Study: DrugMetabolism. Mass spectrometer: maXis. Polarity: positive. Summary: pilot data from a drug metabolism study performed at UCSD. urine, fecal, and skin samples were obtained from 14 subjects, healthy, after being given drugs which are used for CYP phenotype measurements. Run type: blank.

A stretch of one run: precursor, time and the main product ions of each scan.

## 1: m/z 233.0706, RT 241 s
105.032:42 106.029:58 178.914:42 209.064:100 215.016:75 220.083:37 228.960:58

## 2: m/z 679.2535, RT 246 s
230.074:3 278.826:3 322.072:7 337.103:47 338.113:7 365.137:100 365.221:4 366.138:36 367.145:6 367.174:3 378.025:4 437.901:5 447.004:4 459.533:4 462.128:4 475.454:5 487.681:5 525.478:4 566.741:5 600.348:4 603.008:3 628.799:7

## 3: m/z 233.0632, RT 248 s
185.038:100 207.133:76 215.036:59

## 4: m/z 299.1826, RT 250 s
119.015:4 135.116:7 149.130:4 161.962:6 231.052:5 240.168:3 253.185:9 256.023:5 262.223:3 284.029:5 284.262:4 290.125:3 299.182:100

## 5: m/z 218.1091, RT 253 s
105.032:100 153.970:26 166.032:35 179.099:24 193.999:30 195.048:35 198.990:23 204.055:43 215.023:29 216.019:28

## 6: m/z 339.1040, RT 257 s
337.104:100 339.109:11

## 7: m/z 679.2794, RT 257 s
147.114:3 191.059:5 293.209:3 296.161:4 337.104:66 337.156:3 338.106:18 346.976:5 365.135:100 366.142:34 376.277:3 391.096:3 448.903:4 458.100:3 467.045:3 468.317:4 470.164:4 499.039:4 588.972:3 631.082:5 638.029:6 638.074:3

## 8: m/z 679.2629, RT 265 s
107.958:4 195.093:4 279.049:4 286.077:7 322.055:4 337.106:63 338.068:5 338.106:27 350.014:5 365.136:100 365.377:5 366.139:36 389.084:4 404.959:6 495.142:6 533.509:4 564.842:4 578.401:4 584.049:5 608.240:6 676.349:4 677.375:4

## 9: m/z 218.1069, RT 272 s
99.970:46 105.021:50 120.000:48 144.930:48 182.970:43 188.986:35 202.002:46 218.106:100

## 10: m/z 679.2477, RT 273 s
83.083:3 271.115:2 337.105:45 338.102:23 357.972:3 359.186:2 365.136:100 366.140:43 429.174:2 433.066:2 474.961:3 560.515:2 561.005:3 571.331:4 575.037:2 582.601:3 614.508:3 617.937:2 623.031:3 649.674:3 658.719:2 660.980:3

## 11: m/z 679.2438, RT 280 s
149.060:4 157.081:3 267.050:4 313.062:4 337.105:56 338.106:18 339.206:3 365.136:100 365.328:4 366.140:17 373.057:3 408.065:4 418.060:4 421.231:3 425.178:4 460.896:3 567.066:4 592.134:4 655.447:3 661.906:4 669.896:4 677.399:8

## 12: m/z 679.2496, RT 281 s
233.031:3 243.106:3 295.156:3 326.071:5 337.109:23 338.108:5 339.109:5 365.138:100 366.002:3 366.138:17 366.200:4 367.142:6 369.184:4 382.787:4 466.848:3 515.156:4 595.989:3 612.108:3 639.056:4 641.101:4 666.069:3

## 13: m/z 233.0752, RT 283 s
105.030:13 106.029:6 191.092:7 199.087:4 233.078:100

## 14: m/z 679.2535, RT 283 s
189.121:3 267.172:4 293.175:3 337.105:72 338.105:20 339.113:3 365.140:100 366.143:26 367.142:5 381.314:4 413.131:3 429.076:3 465.023:3 485.290:3 492.666:4 531.229:3 545.150:3 599.471:3 614.155:3 615.741:3 636.600:3 658.249:3

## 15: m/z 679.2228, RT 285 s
220.069:3 272.968:5 321.086:3 337.105:54 338.109:19 353.284:3 365.138:100 366.140:36 367.138:3 421.726:4 464.092:3 464.970:3 474.150:5 507.518:5 537.184:3 552.791:4 564.726:5 614.985:3 622.218:3 637.317:3 638.355:3 676.311:5

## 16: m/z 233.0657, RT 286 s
105.033:75 112.952:64 149.934:86 152.076:79 164.982:86 175.095:61 209.066:100 224.153:93

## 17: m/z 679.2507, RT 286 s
115.956:3 138.908:3 149.058:3 337.104:58 337.227:4 338.060:4 338.102:9 339.110:7 341.208:2 365.135:100 366.138:25 367.136:8 374.993:3 394.091:3 405.160:3 415.142:3 440.941:3 480.991:3 544.571:3 549.102:4 579.377:4 677.166:4

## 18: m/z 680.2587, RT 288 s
239.118:2 258.965:3 311.152:2 326.195:2 337.106:37 337.157:2 338.071:2 338.107:8 339.114:3 347.166:2 365.137:100 366.136:15 367.148:6 384.129:2 407.141:2 418.088:2 475.175:2 488.790:2 527.853:2 614.053:2 635.803:2 678.140:2

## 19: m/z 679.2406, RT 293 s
137.054:2 256.065:3 271.099:2 310.088:2 325.142:3 331.300:2 337.007:5 337.106:43 338.109:14 350.885:2 365.052:3 365.138:100 366.141:17 367.138:2 367.200:3 419.285:3 420.193:2 451.224:3 525.045:2 602.793:6 607.278:2 625.548:5

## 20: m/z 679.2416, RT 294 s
286.033:2 337.106:48 338.110:12 339.110:4 340.127:2 363.305:4 365.136:100 366.140:22 367.139:3 387.271:2 427.715:2 435.032:2 446.293:3 470.062:3 495.033:3 574.180:2 583.259:4 604.969:2 607.411:2 611.288:2 621.325:2 638.685:3

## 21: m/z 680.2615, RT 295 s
163.069:3 337.101:50 338.106:16 339.118:6 365.139:100 366.135:16 367.139:7 383.064:3 384.415:4 387.059:3 403.231:7 410.870:3 466.012:4 471.960:4 507.544:4 574.688:4 584.443:3 597.552:4 628.037:4 667.292:3 677.299:3 677.374:4

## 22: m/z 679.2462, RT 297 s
132.984:5 153.085:4 157.083:3 301.139:4 337.107:59 338.109:6 340.113:3 364.225:3 365.136:100 365.186:3 365.239:3 366.136:22 369.356:5 389.249:3 436.751:6 467.065:3 501.234:4 514.089:4 617.404:4 676.420:2 677.449:7 677.649:3

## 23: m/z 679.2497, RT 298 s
165.119:3 189.050:4 237.221:3 337.106:65 337.152:5 338.107:21 339.099:2 350.269:3 353.298:3 363.246:4 365.138:100 365.785:3 366.085:5 366.139:27 367.122:3 408.003:2 509.379:2 510.152:3 580.455:2 654.290:4 664.551:2 677.462:3

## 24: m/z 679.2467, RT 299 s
139.002:3 189.160:3 287.893:3 291.711:3 335.225:2 337.106:59 337.207:3 338.108:21 353.261:4 363.179:3 365.136:100 366.139:33 367.146:5 506.822:3 550.988:3 573.083:2 628.297:4 630.967:2 663.577:3 676.498:3 676.699:2 677.426:3

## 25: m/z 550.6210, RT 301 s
84.045:9 121.993:9 142.934:37 163.066:9 216.926:9 265.286:11 278.284:7 283.121:9 298.338:8 299.357:10 316.239:8 337.102:23 338.108:8 377.108:9 393.198:7 403.121:8 406.801:7 479.038:8 483.043:8 529.295:12 547.353:7 550.626:100

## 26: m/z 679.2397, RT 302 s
179.106:4 250.838:2 259.247:3 333.888:2 334.979:2 337.105:49 338.107:12 339.088:3 365.137:100 366.145:16 368.145:3 467.078:2 526.421:3 659.222:2 675.500:2

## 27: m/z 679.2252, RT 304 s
133.082:2 166.917:2 227.091:2 287.067:2 305.132:2 334.096:2 337.105:50 338.102:6 339.971:2 341.271:2 365.137:100 366.139:21 367.032:3 367.120:2 368.174:2 368.360:2 380.199:3 487.307:3 528.770:2 664.579:2 677.410:3 677.473:2

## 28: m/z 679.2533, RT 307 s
226.951:2 237.122:4 289.134:2 336.913:2 337.103:52 338.109:10 338.165:3 343.013:3 364.121:2 365.036:2 365.135:100 366.140:22 368.139:2 393.814:2 425.199:4 553.225:2 557.701:2 560.006:2 609.158:2 671.079:2 677.438:3 677.477:2

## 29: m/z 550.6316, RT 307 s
115.959:7 123.111:7 142.936:10 185.045:7 221.125:6 251.033:6 253.863:5 263.072:4 311.185:6 337.135:5 338.109:12 344.072:5 355.072:5 445.731:7 493.061:7 529.296:5 530.291:4 547.338:4 550.636:100

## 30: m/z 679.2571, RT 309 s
173.069:3 269.225:2 321.171:2 323.221:2 329.072:2 337.105:52 338.111:11 349.165:3 355.224:2 362.172:4 365.136:100 365.184:5 366.139:33 367.143:2 380.909:2 472.910:2 501.392:3 522.860:3 562.834:3 610.006:3 620.592:3 676.308:3
